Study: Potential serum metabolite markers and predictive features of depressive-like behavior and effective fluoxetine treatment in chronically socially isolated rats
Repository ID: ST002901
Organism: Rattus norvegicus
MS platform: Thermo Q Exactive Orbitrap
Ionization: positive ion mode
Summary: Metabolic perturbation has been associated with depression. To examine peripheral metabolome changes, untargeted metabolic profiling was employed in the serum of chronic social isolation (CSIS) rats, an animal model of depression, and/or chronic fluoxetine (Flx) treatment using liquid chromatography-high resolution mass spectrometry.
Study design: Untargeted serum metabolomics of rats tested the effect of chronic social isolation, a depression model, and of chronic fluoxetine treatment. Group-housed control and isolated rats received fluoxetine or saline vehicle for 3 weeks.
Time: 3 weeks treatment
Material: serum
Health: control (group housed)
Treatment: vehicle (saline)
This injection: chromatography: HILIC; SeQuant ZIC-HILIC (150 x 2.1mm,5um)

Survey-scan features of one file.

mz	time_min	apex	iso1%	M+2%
414.130	5.30	2.9e4	-	-
125.071	5.30	2.8e4	-	-
166.122	5.30	2.5e4	-	-
222.097	5.30	2.5e4	-	-
179.119	5.30	2.3e4	-	-
377.144	5.35	1.1e6	17	-
116.070	5.35	9.0e5	-	-
74.096	5.35	6.5e5	-	-
90.055	5.35	6.4e5	-	-
206.084	5.35	4.0e5	8	-
123.055	5.35	3.6e5	-	-
138.091	5.35	1.9e5	-	-
399.126	5.35	1.0e5	-	-
395.144	5.35	7.5e4	-	-
102.037	5.35	6.9e4	-	-
184.060	5.35	6.1e4	-	-
156.065	5.35	6.0e4	-	-
540.498	5.35	5.9e4	-	-
338.341	5.35	5.3e4	-	-
154.045	5.35	5.2e4	-	-
132.011	5.35	4.7e4	-	-
146.081	5.35	4.3e4	-	-
177.066	5.35	4.1e4	-	-
531.182	5.35	4.0e4	-	-
100.021	5.35	3.7e4	-	-
359.159	5.35	3.6e4	-	-
142.086	5.35	3.2e4	-	-
149.042	5.35	3.1e4	-	-
134.026	5.35	2.8e4	-	-
153.053	5.35	2.5e4	-	-
99.063	5.35	2.5e4	-	-
251.102	5.35	2.5e4	-	-
300.289	5.35	2.5e4	-	-
238.083	5.35	2.3e4	-	-
139.086	5.35	2.3e4	-	-
256.175	5.35	2.2e4	-	-
100.079	5.35	2.2e4	-	-
158.128	5.35	2.2e4	-	-
183.068	5.41	5.4e5	6	-
158.117	5.41	2.8e5	-	-
538.482	5.41	2.1e5	41	-
234.206	5.41	1.1e5	-	-
526.482	5.41	8.3e4	-	-
318.227	5.41	6.0e4	-	-
129.102	5.41	3.2e4	-	-
264.078	5.41	2.8e4	-	-
132.102	5.46	9.4e5	-	-
512.466	5.46	6.6e5	38	-
196.169	5.46	1.7e5	-	-
208.064	5.46	1.1e5	-	-
317.970	5.46	1.0e5	-	-
378.320	5.46	9.0e4	-	-
315.973	5.46	8.7e4	-	-
210.091	5.46	8.7e4	-	-
160.133	5.46	7.1e4	-	-
230.011	5.46	5.8e4	-	-
257.112	5.46	5.6e4	-	-
120.065	5.46	5.1e4	-	-
223.144	5.46	3.9e4	-	-
558.326	5.46	3.4e4	-	-
294.227	5.46	3.2e4	-	-
207.112	5.46	3.1e4	-	-
186.076	5.46	3.0e4	-	-
232.129	5.52	1.7e6	10	-
113.034	5.52	1.6e6	-	-
245.076	5.52	8.3e5	9	-
329.127	5.52	6.6e5	13	-
215.102	5.52	6.4e5	10	-
281.106	5.52	4.4e5	13	-
510.451	5.52	3.9e5	34	-
180.065	5.52	3.8e5	-	-
200.164	5.52	3.3e5	-	-
489.145	5.52	2.6e5	-	-
173.092	5.52	2.3e5	-	-
128.070	5.52	2.3e5	-	-
484.435	5.52	2.1e5	-	-
127.086	5.52	1.5e5	-	-
242.032	5.52	1.5e5	-	-
394.170	5.52	1.5e5	-	-
267.058	5.52	1.3e5	-	-
498.450	5.52	1.3e5	-	-
254.111	5.52	1.1e5	-	-
550.391	5.52	1.0e5	41	-
258.206	5.52	6.5e4	-	-
162.076	5.52	6.3e4	-	-
293.112	5.52	5.5e4	-	-
122.027	5.52	5.2e4	-	-
511.128	5.52	4.9e4	-	-
191.045	5.52	4.4e4	-	-
202.107	5.52	4.1e4	-	-
165.091	5.52	3.9e4	-	-
258.106	5.52	3.8e4	-	-
291.272	5.52	3.6e4	-	-
628.536	5.52	3.3e4	-	-
89.042	5.52	2.9e4	-	-
206.066	5.52	2.3e4	-	-
470.165	5.52	2.2e4	-	-
294.127	5.57	2.2e5	-	-
225.006	5.57	1.8e5	-	-
145.049	5.57	1.3e5	-	-
256.109	5.57	1.2e5	-	-
202.053	5.57	8.1e4	-	-
482.419	5.57	7.6e4	-	-
184.037	5.57	5.0e4	-	-
290.232	5.57	4.5e4	-	-
278.232	5.57	4.4e4	-	-
197.092	5.57	3.5e4	-	-
556.329	5.57	3.3e4	-	-
213.982	5.57	2.3e4	-	-
162.055	5.63	1.1e6	11	-
585.269	5.63	2.9e5	37	-
456.404	5.63	2.8e5	-	-
170.117	5.63	2.5e5	-	-
126.022	5.63	7.3e4	-	-
182.048	5.63	6.6e4	-	-
320.034	5.63	5.8e4	-	-
263.087	5.63	4.6e4	-	-
200.128	5.63	3.1e4	-	-
112.075	5.63	3.1e4	-	-
213.123	5.63	2.8e4	-	-
544.310	5.63	2.8e4	-	-
124.089	5.63	2.3e4	-	-
111.091	5.68	9.0e5	6	-
88.039	5.68	8.0e5	-	-
454.388	5.68	3.8e5	32	-
195.122	5.68	1.9e5	-	-
450.358	5.68	1.5e5	34	-
240.195	5.68	9.2e4	-	-
342.263	5.68	9.1e4	-	-
260.221	5.68	7.1e4	-	-
250.037	5.68	6.5e4	-	-
151.096	5.68	5.7e4	-	-
280.048	5.68	5.6e4	-	-
263.993	5.68	5.4e4	-	-
212.149	5.68	5.2e4	-	-
100.039	5.68	5.2e4	-	-
83.040	5.68	4.9e4	-	-
201.167	5.68	4.5e4	-	-
81.047	5.68	4.5e4	-	-
226.180	5.68	4.4e4	-	-
131.089	5.68	4.3e4	-	-
356.351	5.68	3.8e4	-	-
538.279	5.68	3.2e4	-	-
391.339	5.68	3.0e4	-	-
326.377	5.68	2.4e4	-	-
187.086	5.74	8.9e5	12	-
233.113	5.74	3.1e5	-	-
452.373	5.74	2.8e5	-	-
442.388	5.74	1.4e5	-	-
246.206	5.74	1.2e5	-	-
445.287	5.74	8.1e4	47	-
152.107	5.74	7.5e4	-	-
498.287	5.74	6.9e4	-	-
446.325	5.74	6.4e4	-	-
440.372	5.74	6.0e4	-	-
178.122	5.74	2.3e4	-	-
150.058	5.74	2.3e4	-	-
210.076	5.79	1.0e6	9	-
533.324	5.79	5.9e5	30	-
213.059	5.79	4.7e5	-	-
118.065	5.79	3.5e5	-	-
310.128	5.79	3.2e5	-	-
208.096	5.79	2.5e5	-	-
516.298	5.79	1.6e5	-	-
480.276	5.79	1.6e5	27	-
809.444	5.79	9.0e4	-	-
334.294	5.79	7.6e4	-	-
135.091	5.79	5.1e4	-	-
292.118	5.79	4.4e4	-	-
103.054	5.79	4.0e4	-	-
196.133	5.79	4.0e4	-	-
60.081	5.79	3.9e4	-	-
139.123	5.79	3.8e4	-	-
147.983	5.79	3.3e4	-	-
139.111	5.79	3.1e4	-	-
338.165	5.85	1.4e6	6	-
191.077	5.85	1.3e6	-	-
414.357	5.85	7.6e5	-	-
350.120	5.85	3.0e5	-	-
412.341	5.85	2.1e5	-	-
127.050	5.85	1.9e5	-	-
422.325	5.85	1.9e5	-	-
162.091	5.85	1.4e5	-	-
85.028	5.85	9.9e4	-	-
337.162	5.85	9.7e4	-	-
129.104	5.85	8.9e4	-	-
398.325	5.90	1.6e6	25	-
102.066	5.90	1.2e6	-	-
82.053	5.90	6.4e4	-	-
223.144	5.90	5.4e4	-	-
384.310	5.90	4.6e4	-	-
209.138	5.90	3.4e4	-	-
181.079	5.96	8.7e5	-	-
83.058	5.96	7.0e5	-	-
63.274	5.96	5.9e5	-	-
396.310	5.96	4.9e5	19	-
102.128	5.96	4.9e5	7	-
531.309	5.96	4.7e5	28	-
386.325	5.96	4.3e5	27	-
108.068	5.96	4.1e5	-	-
514.282	5.96	3.7e5	-	-
171.091	5.96	2.8e5	-	-
394.294	5.96	2.4e5	-	-
165.047	5.96	1.6e5	-	-
83.051	5.96	1.4e5	-	-
130.065	5.96	1.2e5	-	-
180.070	5.96	1.1e5	-	-
455.267	5.96	1.1e5	-	-
63.525	5.96	9.2e4	-	-
132.066	5.96	5.9e4	-	-
144.979	5.96	3.5e4	-	-
93.045	5.96	3.5e4	-	-
136.112	5.96	2.8e4	-	-
370.294	6.01	1.6e6	21	-
253.118	6.01	3.6e5	-	-
132.068	6.01	2.8e5	-	-
164.052	6.01	2.1e5	-	-
154.122	6.01	1.5e5	-	-
807.427	6.01	6.7e4	-	-
106.064	6.01	5.6e4	-	-
73.027	6.01	4.8e4	-	-
391.283	6.01	3.0e4	-	-
492.185	6.06	9.8e5	-	-
190.049	6.06	9.2e5	13	-
271.091	6.06	8.8e5	-	-
368.278	6.06	8.8e5	20	-
86.096	6.06	6.7e5	-	-
130.050	6.06	3.9e5	-	-
118.122	6.06	2.3e5	-	-
184.060	6.06	2.0e5	-	-
385.377	6.06	2.0e5	-	-
139.050	6.06	1.3e5	-	-
146.117	6.06	1.1e5	-	-
185.070	6.06	1.0e5	-	-
83.080	6.06	1.0e5	-	-
202.071	6.06	7.4e4	-	-
328.320	6.06	6.7e4	-	-
141.066	6.06	4.9e4	-	-
85.027	6.06	4.6e4	-	-
168.138	6.06	3.8e4	-	-
75.100	6.06	2.8e4	-	-
276.143	6.12	1.4e6	13	-
219.174	6.12	1.2e6	16	-
174.112	6.12	9.4e5	9	-
84.057	6.12	8.2e5	-	-
128.107	6.12	7.2e5	-	-
258.133	6.12	3.1e5	15	-
358.294	6.12	2.9e5	-	-
230.138	6.12	2.7e5	-	-
167.118	6.12	1.6e5	-	-
427.115	6.12	1.3e5	-	-
73.537	6.12	1.2e5	-	-
248.148	6.12	1.2e5	-	-
300.168	6.12	9.1e4	-	-
369.352	6.12	6.5e4	-	-
155.081	6.12	6.1e4	-	-
472.183	6.12	5.0e4	-	-
71.013	6.12	3.5e4	-	-
61.027	6.12	3.1e4	-	-
113.107	6.18	7.9e5	8	-
316.136	6.18	7.4e5	15	-
148.042	6.18	7.3e5	-	-
303.070	6.18	2.5e5	-	-
290.268	6.18	2.5e5	-	-
294.168	6.18	2.3e5	-	-
368.351	6.18	1.5e5	-	-
323.152	6.18	1.0e5	-	-
325.052	6.18	1.0e5	-	-
283.160	6.18	7.6e4	-	-
198.112	6.18	6.9e4	-	-
156.065	6.18	6.0e4	-	-
180.138	6.18	5.6e4	-	-
134.120	6.18	5.1e4	-	-
60.081	6.18	5.0e4	-	-
356.351	6.18	4.6e4	-	-
214.143	6.18	3.7e4	-	-
342.263	6.23	5.5e5	21	-
150.091	6.23	4.2e5	-	-
168.102	6.23	2.9e5	-	-
234.067	6.23	2.2e5	-	-
252.067	6.23	2.0e5	-	-
365.191	6.23	1.8e5	-	-
83.041	6.23	8.8e4	-	-
533.225	6.23	8.0e4	-	-
141.113	6.23	8.0e4	-	-
243.149	6.23	4.7e4	-	-
239.148	6.23	4.4e4	-	-
122.084	6.23	4.0e4	-	-
125.071	6.23	3.7e4	-	-
176.128	6.29	7.8e5	-	-
156.138	6.29	4.7e5	-	-
235.107	6.29	2.9e5	-	-
174.148	6.29	1.9e5	-	-
185.059	6.29	1.3e5	-	-
224.036	6.29	1.2e5	-	-
63.018	6.29	1.0e5	-	-
330.263	6.29	7.4e4	-	-
236.065	6.29	6.0e4	-	-
368.154	6.29	5.4e4	-	-
269.095	6.34	5.2e5	-	-
268.111	6.34	1.9e5	-	-
220.081	6.34	1.1e5	-	-
256.072	6.34	6.7e4	-	-
340.247	6.34	5.4e4	-	-
740.518	6.34	5.3e4	-	-
142.086	6.34	5.1e4	-	-
143.118	6.34	5.0e4	-	-
96.044	6.34	4.3e4	-	-
110.096	6.34	3.6e4	-	-
384.346	6.34	3.5e4	-	-
316.247	6.40	1.4e6	21	-
84.057	6.40	8.7e5	-	-
116.107	6.40	7.3e5	-	-
312.110	6.40	2.6e5	-	-
83.052	6.40	1.3e5	-	-
124.087	6.40	1.2e5	-	-
83.044	6.40	5.0e4	-	-
314.231	6.45	1.6e6	16	-
60.045	6.45	9.9e5	-	-
191.062	6.45	7.9e5	10	30
141.010	6.45	5.7e5	-	-
160.096	6.45	2.0e5	-	-
125.107	6.45	1.6e5	-	-
143.007	6.45	1.4e5	-	-
258.205	6.45	1.2e5	-	-
63.522	6.45	1.1e5	-	-
108.081	6.45	7.8e4	-	-
182.036	6.45	7.5e4	-	-
64.022	6.45	3.4e4	-	-
452.887	6.45	3.0e4	-	-
533.324	6.51	9.4e5	29	-
480.277	6.51	4.9e5	-	-
755.368	6.51	3.7e5	-	-
64.016	6.51	3.4e5	-	-
516.297	6.51	3.0e5	-	-
256.105	6.51	4.5e4	-	-
158.154	6.56	5.1e5	-	-
658.202	6.56	3.9e5	-	-
358.184	6.56	3.8e5	-	-
186.067	6.56	2.8e5	-	-
97.076	6.56	2.4e5	-	-
220.052	6.56	2.1e5	-	-
157.060	6.56	1.6e5	-	-
240.105	6.56	1.5e5	-	-
165.046	6.56	1.1e5	-	-
210.086	6.56	1.1e5	-	-
172.133	6.56	9.1e4	-	-
129.069	6.56	8.0e4	-	-
102.066	6.62	1.8e6	-	-
181.041	6.62	1.5e6	-	-
242.174	6.62	1.4e6	-	-
179.025	6.62	1.3e6	12	42
116.062	6.62	1.2e6	9	-
117.070	6.62	1.2e6	10	-
74.060	6.62	1.1e6	6	-
128.062	6.62	1.1e6	13	12
342.335	6.62	7.4e5	23	-
170.072	6.62	7.1e5	13	-
90.055	6.62	6.5e5	-	-
152.026	6.62	6.3e5	-	-
142.122	6.62	6.2e5	-	-
74.096	6.62	5.7e5	-	-
204.057	6.62	5.0e5	-	-
183.038	6.62	4.5e5	-	-
242.065	6.62	4.0e5	-	-
370.367	6.62	3.8e5	29	-
149.015	6.62	3.7e5	-	-
169.064	6.62	3.5e5	17	-
366.335	6.62	3.4e5	28	-
218.138	6.62	3.2e5	-	-
156.080	6.62	2.9e5	-	-
154.023	6.62	2.8e5	-	-
458.167	6.62	2.5e5	-	-
390.335	6.62	2.3e5	-	-
194.073	6.62	2.3e5	-	-
149.046	6.62	2.2e5	-	-
240.054	6.62	1.9e5	-	-
164.020	6.62	1.8e5	-	-
150.055	6.62	1.7e5	-	-
140.026	6.62	1.6e5	-	-
206.054	6.62	1.6e5	-	-
312.216	6.62	1.5e5	-	-
111.044	6.62	1.3e5	-	-
350.253	6.62	1.2e5	-	-
168.056	6.62	1.1e5	-	-
172.096	6.62	1.1e5	-	-
240.044	6.62	1.0e5	-	-
127.054	6.62	1.0e5	-	-
368.424	6.62	9.8e4	-	-
165.010	6.62	9.1e4	-	-
144.057	6.62	9.0e4	-	-
489.815	6.62	8.5e4	-	-
460.165	6.62	8.1e4	-	-
187.030	6.62	7.9e4	-	-
91.053	6.62	7.6e4	-	-
158.096	6.62	7.5e4	-	-
79.041	6.62	6.4e4	-	-
222.049	6.62	6.0e4	-	-
175.031	6.62	5.9e4	-	-
169.059	6.62	5.9e4	-	-
